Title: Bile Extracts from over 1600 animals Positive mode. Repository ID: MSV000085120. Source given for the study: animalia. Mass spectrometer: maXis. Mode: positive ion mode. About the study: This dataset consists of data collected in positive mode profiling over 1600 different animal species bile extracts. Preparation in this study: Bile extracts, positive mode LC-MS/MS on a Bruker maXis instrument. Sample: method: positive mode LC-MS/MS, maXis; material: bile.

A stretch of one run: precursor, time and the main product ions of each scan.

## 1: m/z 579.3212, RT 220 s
211.1534: 0.044, 242.1626: 0.039,
295.1569: 0.050, 417.3078: 0.101,
418.2842: 0.562, 419.2216: 0.041,
419.2885: 0.161, 436.2852: 0.117,
436.2966: 0.123, 437.2912: 0.044,
443.2203: 0.040, 454.1714: 0.044,
454.2058: 0.043, 454.3034: 0.719,
455.3088: 0.173, 543.1953: 0.064,
543.2949: 0.460, 544.3032: 0.120,
561.3075: 0.258, 562.3234: 0.098,
577.3216: 0.041, 579.3184: 1.000

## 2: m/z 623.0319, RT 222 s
287.9460: 0.063, 289.9419: 0.110,
291.9405: 0.047, 331.9527: 0.135,
333.9445: 0.050, 351.9556: 0.087,
353.9537: 0.054, 393.9705: 0.229,
395.9721: 0.045, 411.9772: 0.047,
413.9789: 0.145, 415.9669: 0.115,
455.9885: 0.186, 457.9784: 0.062,
475.9943: 0.264, 477.9894: 0.436,
478.9809: 0.051, 540.0056: 1.000,
541.0074: 0.124, 558.0164: 0.325,
559.0227: 0.043, 623.0295: 0.820

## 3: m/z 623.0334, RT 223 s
269.9423: 0.055, 287.9494: 0.064,
289.9435: 0.083, 291.9401: 0.071,
329.9614: 0.056, 331.9513: 0.164,
333.9511: 0.054, 351.9612: 0.110,
353.9473: 0.047, 373.9669: 0.057,
393.9704: 0.239, 413.9766: 0.166,
415.9723: 0.174, 455.9865: 0.223,
457.9851: 0.085, 475.9934: 0.253,
477.9883: 0.357, 540.0073: 1.000,
541.0085: 0.099, 558.0150: 0.372,
559.0171: 0.047, 623.0315: 0.917

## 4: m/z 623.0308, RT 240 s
287.9453: 0.047, 289.9436: 0.061,
329.9596: 0.037, 331.9546: 0.118,
333.9502: 0.045, 351.9586: 0.075,
353.9556: 0.054, 373.9598: 0.041,
391.9725: 0.048, 393.9707: 0.222,
395.9648: 0.039, 413.9749: 0.140,
415.9723: 0.130, 455.9876: 0.182,
457.9833: 0.067, 475.9940: 0.227,
477.9899: 0.334, 478.9806: 0.047,
540.0065: 1.000, 541.0090: 0.108,
558.0177: 0.316, 623.0311: 0.854

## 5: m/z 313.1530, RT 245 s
122.0738: 0.036, 176.0744: 0.045,
199.0491: 0.056, 200.0586: 0.036,
222.0788: 0.103, 223.0836: 0.059,
225.0670: 0.070, 239.0748: 0.063,
240.0880: 0.203, 241.0977: 0.148,
252.1261: 0.063, 253.1003: 0.314,
254.0931: 0.041, 267.1174: 0.045,
267.1525: 0.052, 277.1378: 0.051,
279.1160: 0.059, 280.1180: 0.134,
295.1430: 1.000, 296.1450: 0.120,
297.1496: 0.041, 313.1503: 0.059

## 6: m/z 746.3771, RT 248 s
102.0932: 0.109, 114.0920: 0.266,
132.0830: 0.061, 136.0724: 0.039,
142.0881: 0.250, 203.1214: 0.049,
229.0983: 0.113, 233.1637: 0.316,
234.1685: 0.065, 261.1599: 0.645,
262.1649: 0.090, 289.1542: 1.000,
290.1538: 0.167, 295.1626: 0.296,
296.1673: 0.062, 321.1262: 0.120,
323.1397: 0.061, 452.2141: 0.211,
453.2170: 0.096, 523.2608: 0.066,
581.2911: 0.246, 582.2982: 0.104

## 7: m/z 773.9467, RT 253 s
126.0227: 0.028, 227.1434: 0.020,
319.2412: 0.042, 337.2509: 0.242,
338.2543: 0.062, 462.2654: 0.980,
463.2694: 0.280, 464.2681: 0.087,
480.2759: 1.000, 481.2791: 0.305,
482.2780: 0.096, 498.2868: 0.321,
499.2901: 0.089, 500.2882: 0.032,
516.2965: 0.110, 517.3010: 0.033

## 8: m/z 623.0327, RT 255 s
269.9359: 0.040, 287.9488: 0.048,
289.9421: 0.067, 290.9274: 0.043,
291.9399: 0.044, 329.9600: 0.044,
331.9536: 0.144, 351.9610: 0.084,
353.9561: 0.041, 373.9626: 0.044,
393.9714: 0.205, 413.9772: 0.148,
415.9715: 0.150, 455.9858: 0.191,
457.9797: 0.059, 475.9926: 0.201,
477.9886: 0.370, 540.0052: 0.979,
541.0066: 0.109, 558.0181: 0.347,
559.0147: 0.050, 623.0316: 1.000

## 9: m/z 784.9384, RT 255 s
319.2379: 0.032, 337.2523: 0.234,
338.2577: 0.058, 413.2650: 0.052,
462.2682: 0.808, 463.2717: 0.236,
464.2642: 0.078, 480.1862: 0.032,
480.2785: 0.654, 481.2784: 0.210,
482.2801: 0.070, 484.2538: 0.030,
498.2884: 0.219, 499.2949: 0.058,
502.2612: 0.031, 516.3005: 0.092,
517.2993: 0.035, 520.2696: 0.222,
521.2761: 0.082, 538.2791: 1.000,
539.2834: 0.289, 540.2839: 0.101

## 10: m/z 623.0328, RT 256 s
287.9465: 0.042, 289.9421: 0.061,
291.9373: 0.036, 311.9500: 0.039,
331.9540: 0.117, 333.9492: 0.045,
351.9574: 0.074, 353.9549: 0.049,
393.9695: 0.229, 395.9643: 0.037,
413.9761: 0.140, 415.9727: 0.132,
455.9865: 0.199, 457.9815: 0.074,
475.9944: 0.243, 477.9872: 0.355,
478.9846: 0.042, 540.0057: 1.000,
541.0096: 0.106, 558.0180: 0.304,
559.0209: 0.039, 623.0318: 0.966

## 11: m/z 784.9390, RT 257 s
126.0249: 0.029, 227.1473: 0.030,
319.2392: 0.039, 337.2517: 0.210,
338.2535: 0.045, 413.2617: 0.044,
462.2650: 0.792, 463.2662: 0.194,
464.2701: 0.058, 480.2760: 0.686,
481.2812: 0.197, 482.2767: 0.059,
498.2892: 0.185, 499.2847: 0.057,
502.2531: 0.031, 516.2997: 0.120,
517.2996: 0.048, 520.2716: 0.219,
521.2725: 0.070, 538.2797: 1.000,
539.2839: 0.316, 540.2784: 0.086

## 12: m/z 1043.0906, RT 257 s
337.2539: 0.048, 462.2666: 0.408,
463.2666: 0.130, 464.2676: 0.048,
480.2775: 0.817, 481.2786: 0.262,
482.2761: 0.090, 498.2864: 0.593,
499.2890: 0.180, 500.2852: 0.079,
516.2972: 0.595, 517.3042: 0.185,
518.3085: 0.040, 520.2675: 0.099,
538.2807: 1.000, 539.2833: 0.270,
540.2787: 0.120, 1031.5927: 0.323,
1032.4713: 0.031, 1032.6024: 0.212,
1033.6082: 0.100, 1035.5632: 0.032

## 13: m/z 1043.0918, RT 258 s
337.2536: 0.106, 462.2668: 0.518,
463.2671: 0.147, 464.2710: 0.039,
480.2762: 0.980, 481.2818: 0.332,
482.2777: 0.097, 498.2873: 0.604,
499.2932: 0.198, 500.2851: 0.061,
516.2985: 0.578, 517.3036: 0.191,
518.3011: 0.084, 520.2698: 0.092,
538.1749: 0.079, 538.2772: 1.000,
539.2837: 0.340, 540.2821: 0.109,
1013.5837: 0.039, 1031.5942: 0.339,
1032.6006: 0.169, 1033.5981: 0.093

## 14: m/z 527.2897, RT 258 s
126.0223: 0.233, 148.0055: 0.717,
208.0670: 0.090, 209.1293: 0.094,
213.1662: 0.094, 227.1438: 0.224,
319.2414: 0.230, 337.2522: 0.665,
338.2589: 0.131, 355.2597: 0.088,
395.2471: 0.107, 413.2631: 0.280,
414.2697: 0.122, 462.2654: 1.000,
463.2652: 0.283, 464.2687: 0.125,
480.2769: 0.442, 484.2479: 0.472,
485.2530: 0.155, 502.2664: 0.251,
520.2685: 0.810, 521.2730: 0.229

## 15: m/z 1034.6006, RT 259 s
319.2410: 0.033, 337.2509: 0.209,
338.2549: 0.059, 462.2652: 0.948,
463.2692: 0.302, 464.2699: 0.103,
480.2766: 1.000, 481.2796: 0.324,
482.2784: 0.100, 483.2816: 0.025,
498.2867: 0.426, 499.2907: 0.134,
500.2892: 0.045, 516.2967: 0.290,
517.3008: 0.096, 518.2993: 0.029,
1031.5958: 0.054, 1032.6007: 0.033

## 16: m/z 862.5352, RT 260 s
126.0238: 0.041, 208.0641: 0.031,
209.1333: 0.022, 227.1436: 0.043,
319.2428: 0.059, 337.2513: 0.323,
338.2542: 0.084, 354.1731: 0.022,
355.2599: 0.021, 462.2662: 1.000,
463.2687: 0.267, 464.2667: 0.071,
480.2760: 0.586, 481.2798: 0.161,
482.2760: 0.043, 498.2867: 0.129,
499.2888: 0.038, 516.3021: 0.058

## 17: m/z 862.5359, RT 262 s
126.0228: 0.053, 208.0687: 0.058,
209.1256: 0.029, 213.1627: 0.031,
227.1428: 0.045, 241.1568: 0.023,
311.2145: 0.024, 319.2387: 0.057,
337.2539: 0.384, 338.2557: 0.082,
352.1577: 0.032, 355.2580: 0.034,
462.2661: 1.000, 463.2686: 0.335,
464.2633: 0.099, 480.2751: 0.624,
481.2788: 0.214, 482.2788: 0.077,
498.2188: 0.027, 498.2875: 0.102,
499.2894: 0.047, 516.2960: 0.085

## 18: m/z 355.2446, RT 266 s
95.0891: 0.019, 98.0890: 0.018,
109.1003: 0.018, 115.0445: 0.028,
121.0678: 0.024, 123.0817: 0.022,
139.0996: 0.021, 145.0674: 0.026,
160.1177: 0.020, 167.0765: 0.019,
195.0825: 0.018, 202.0501: 0.018,
235.1124: 0.018, 255.0578: 0.019,
311.2027: 0.021, 337.2646: 0.027,
353.2185: 0.210, 355.2429: 1.000

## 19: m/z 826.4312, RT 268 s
311.1379: 1.000, 312.1407: 0.226,
313.1459: 0.025, 337.2603: 0.048,
462.2601: 0.097, 463.2720: 0.056,
480.2773: 0.225, 481.2791: 0.078,
498.2883: 0.039, 520.2846: 0.021

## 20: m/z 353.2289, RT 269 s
145.1003: 0.013, 153.1058: 0.015,
158.1256: 0.013, 160.1248: 0.015,
173.1328: 0.012, 214.1789: 0.013,
240.0786: 0.019, 259.0196: 0.014,
261.1006: 0.014, 269.1870: 0.021,
288.1933: 0.014, 305.1561: 0.013,
307.9323: 0.014, 316.1898: 0.014,
320.2184: 0.047, 351.1534: 0.015,
351.2070: 0.026, 353.2295: 1.000

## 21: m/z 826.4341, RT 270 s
310.2429: 0.068, 311.0990: 0.162,
311.1412: 1.000, 312.0518: 0.069,
312.1363: 0.226, 313.1344: 0.074,
325.1792: 0.076, 337.2538: 0.101,
353.2275: 0.118, 423.2319: 0.072,
462.2129: 0.140, 462.2709: 0.465,
463.2693: 0.175, 480.2784: 0.250,
481.2784: 0.126, 498.2417: 0.069,
502.2623: 0.141, 520.2756: 0.096,
521.2512: 0.085, 522.2651: 0.087,
523.1899: 0.107, 560.2674: 0.177

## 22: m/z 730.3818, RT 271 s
114.0919: 0.197, 132.0834: 0.042,
142.0887: 0.071, 229.0972: 0.109,
233.1660: 0.198, 234.1729: 0.035,
260.1289: 0.036, 261.1585: 0.447,
262.1610: 0.075, 279.1737: 0.083,
289.1542: 1.000, 290.1573: 0.167,
295.1405: 0.041, 406.2121: 0.060,
424.2238: 0.077, 434.2071: 0.116,
452.2162: 0.358, 453.2200: 0.127,
537.2994: 0.039, 565.3033: 0.451,
566.3082: 0.165, 567.3028: 0.042

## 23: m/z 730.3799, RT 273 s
114.0923: 0.158, 132.0835: 0.046,
142.0885: 0.079, 229.1003: 0.140,
233.1660: 0.213, 261.1617: 0.448,
262.1637: 0.107, 279.1676: 0.085,
289.1541: 1.000, 290.1561: 0.164,
295.1405: 0.044, 325.1916: 0.044,
406.2078: 0.047, 407.2102: 0.078,
424.2293: 0.068, 434.2078: 0.103,
452.2136: 0.453, 453.2187: 0.129,
537.3016: 0.050, 565.3015: 0.394,
566.3088: 0.169, 567.3122: 0.052

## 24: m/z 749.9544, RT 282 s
201.1659: 0.021, 208.0624: 0.031,
316.1580: 0.025, 339.2656: 0.044,
382.2063: 0.022, 464.2800: 1.000,
465.2839: 0.323, 466.2813: 0.089,
467.2833: 0.022, 482.2936: 0.121,
483.2937: 0.046

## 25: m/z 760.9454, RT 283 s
201.1656: 0.084, 353.2330: 0.086,
381.2190: 0.060, 411.2271: 0.071,
462.2786: 0.062, 464.1593: 0.056,
464.1936: 0.077, 464.2846: 1.000,
465.2788: 0.435, 466.2755: 0.154,
480.2709: 0.090, 482.2957: 0.208,
483.2978: 0.057, 486.2636: 0.247,
487.2714: 0.063, 504.1938: 0.154,
504.2781: 0.644, 505.2777: 0.146,
506.2842: 0.064, 522.2884: 0.528,
523.2821: 0.220, 544.2750: 0.056

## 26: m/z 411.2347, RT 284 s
95.0667: 0.063, 109.0911: 0.054,
116.0731: 0.057, 167.0637: 0.046,
173.1204: 0.051, 223.1593: 0.099,
244.1385: 0.046, 253.2145: 0.053,
262.2092: 0.050, 321.2777: 0.047,
333.1585: 0.049, 333.2065: 0.136,
351.1791: 0.146, 351.2130: 0.189,
355.1834: 0.053, 368.1808: 0.047,
370.1959: 0.048, 393.2361: 0.049,
395.1137: 0.071, 409.1307: 0.072,
409.2271: 0.067, 411.2301: 1.000

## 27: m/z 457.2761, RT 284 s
95.0847: 0.041, 105.0765: 0.045,
110.0591: 0.041, 119.0272: 0.036,
119.0730: 0.034, 125.1032: 0.039,
137.0939: 0.037, 147.1231: 0.045,
157.1096: 0.036, 159.1270: 0.038,
174.0643: 0.040, 185.0792: 0.051,
229.1634: 0.046, 240.1710: 0.043,
347.1953: 0.035, 367.1578: 0.046,
397.1576: 0.034, 423.2133: 0.038,
449.2574: 0.035, 455.2327: 0.052,
455.2819: 0.100, 457.2748: 1.000

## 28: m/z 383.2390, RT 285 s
131.0875: 0.030, 147.1200: 0.029,
183.1027: 0.035, 215.0890: 0.033,
219.1019: 0.033, 226.1861: 0.031,
227.1136: 0.033, 229.2055: 0.032,
257.1949: 0.033, 305.0922: 0.039,
315.2706: 0.029, 327.0660: 0.039,
346.2682: 0.031, 350.2876: 0.029,
351.3037: 0.031, 381.2214: 0.415,
383.2390: 1.000

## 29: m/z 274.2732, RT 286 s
97.0684: 0.062, 102.1010: 0.066,
105.0661: 0.051, 106.0883: 0.216,
116.0086: 0.081, 122.0740: 0.054,
133.1036: 0.119, 145.0963: 0.059,
149.0952: 0.055, 151.1575: 0.053,
165.0020: 0.062, 201.0968: 0.051,
242.0104: 0.073, 256.2555: 0.111,
274.2771: 1.000

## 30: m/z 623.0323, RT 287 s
269.9358: 0.047, 289.9454: 0.079,
291.9336: 0.043, 311.9468: 0.050,
329.9573: 0.054, 331.9545: 0.144,
351.9576: 0.110, 353.9584: 0.067,
373.9647: 0.044, 393.9696: 0.243,
413.9750: 0.183, 415.9718: 0.210,
455.9888: 0.239, 457.9793: 0.066,
475.9949: 0.259, 477.9887: 0.457,
478.9716: 0.058, 540.0075: 1.000,
541.0087: 0.137, 558.0159: 0.333,
559.0191: 0.047, 623.0328: 0.937
